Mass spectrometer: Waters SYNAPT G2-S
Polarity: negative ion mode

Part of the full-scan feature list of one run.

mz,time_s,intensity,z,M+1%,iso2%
637.104,169,2.1e2,-,-,-
699.100,170,2.1e3,-,-,-
535.182,170,2.0e3,-,-,-
625.141,170,1.7e3,1,40,-
380.174,170,1.7e3,-,-,-
255.066,170,1.5e3,-,-,-
644.108,170,1.3e3,-,-,-
488.156,170,1.1e3,-,-,-
715.069,170,8.9e2,-,-,-
245.562,170,7.0e2,-,-,-
469.054,170,5.6e2,-,-,-
237.079,170,3.4e2,-,-,-
255.124,170,2.5e2,-,-,-
259.061,170,1.8e2,-,-,-
253.051,171,1.9e3,-,-,-
243.123,171,1.2e3,-,-,-
126.092,171,8.7e2,-,-,-
665.172,171,7.7e2,-,-,-
421.041,171,4.9e2,-,-,-
245.470,171,4.4e2,-,-,-
204.068,171,4.3e2,-,-,-
651.119,171,2.9e2,-,-,-
285.133,171,2.6e2,-,-,-
301.166,171,2.5e2,-,-,-
836.309,171,2.4e2,-,-,-
282.968,172,1.7e3,-,-,-
373.150,172,1.5e3,-,-,-
263.150,172,7.0e2,-,-,-
202.108,172,5.9e2,-,-,-
364.962,172,5.2e2,-,-,-
479.082,172,5.2e2,-,-,-
239.997,172,4.5e2,-,-,-
503.081,172,4.3e2,-,-,-
647.202,172,4.0e2,-,-,-
521.066,172,3.6e2,-,-,-
428.046,172,3.5e2,-,-,-
405.204,172,3.5e2,-,-,-
245.047,172,3.0e2,3,66,-
535.109,172,2.8e2,-,-,-
268.999,172,2.5e2,-,-,-
284.967,172,2.2e2,-,-,-
161.045,172,1.5e2,-,-,-
313.092,173,1.1e3,-,-,-
251.103,173,4.9e2,-,-,-
358.196,173,4.6e2,-,-,-
245.458,173,4.4e2,-,-,-
187.037,173,3.8e2,-,-,-
257.012,173,3.5e2,-,-,-
367.142,173,3.2e2,-,-,-
220.000,173,2.7e2,-,-,-
245.223,173,2.3e2,-,-,-
433.207,173,2.3e2,-,-,-
404.172,173,2.2e2,-,-,-
547.146,174,1.2e3,-,-,-
283.154,174,1.1e3,-,-,-
254.981,174,7.0e2,-,-,-
193.034,174,5.4e2,-,-,-
461.240,174,3.3e2,-,-,-
304.119,174,2.6e2,-,-,-
201.022,174,2.4e2,-,-,-
348.149,175,1.2e3,-,-,-
335.171,175,1.2e3,-,-,-
319.139,175,1.1e3,-,-,-
223.060,175,9.6e2,-,-,-
229.108,175,7.2e2,-,-,-
333.191,175,4.1e2,-,-,-
245.450,175,3.3e2,-,-,-
204.029,175,2.0e2,-,-,-
377.180,175,1.9e2,-,-,-
658.088,176,2.2e3,1,40,-
194.082,176,2.0e3,-,-,-
253.034,176,1.1e3,-,-,-
463.089,176,9.0e2,-,-,-
103.003,176,8.2e2,-,-,-
729.048,176,8.1e2,-,-,-
663.192,176,7.1e2,-,-,-
680.070,176,6.3e2,-,-,-
847.267,176,6.2e2,-,-,-
225.055,176,5.2e2,-,-,-
415.157,176,3.1e2,-,-,-
461.107,176,2.0e2,-,-,-
477.103,178,1.3e3,-,-,-
543.045,178,1.1e3,-,-,-
545.003,178,1.0e3,-,-,-
392.139,178,5.6e2,-,-,-
565.031,178,3.8e2,-,-,-
661.178,178,3.1e2,-,-,-
111.008,178,2.9e2,-,-,-
416.193,179,1.4e3,-,-,-
307.139,179,1.0e3,-,-,-
153.091,179,9.4e2,-,-,-
483.034,179,6.6e2,-,-,-
270.008,179,6.5e2,-,-,-
196.008,179,2.4e2,-,-,-
211.039,179,2.2e2,-,-,-
416.156,180,1.7e3,-,-,-
491.158,180,1.2e3,1,20,-
256.119,180,8.7e2,-,-,-
225.113,180,7.7e2,-,-,-
190.017,180,2.7e2,-,-,-
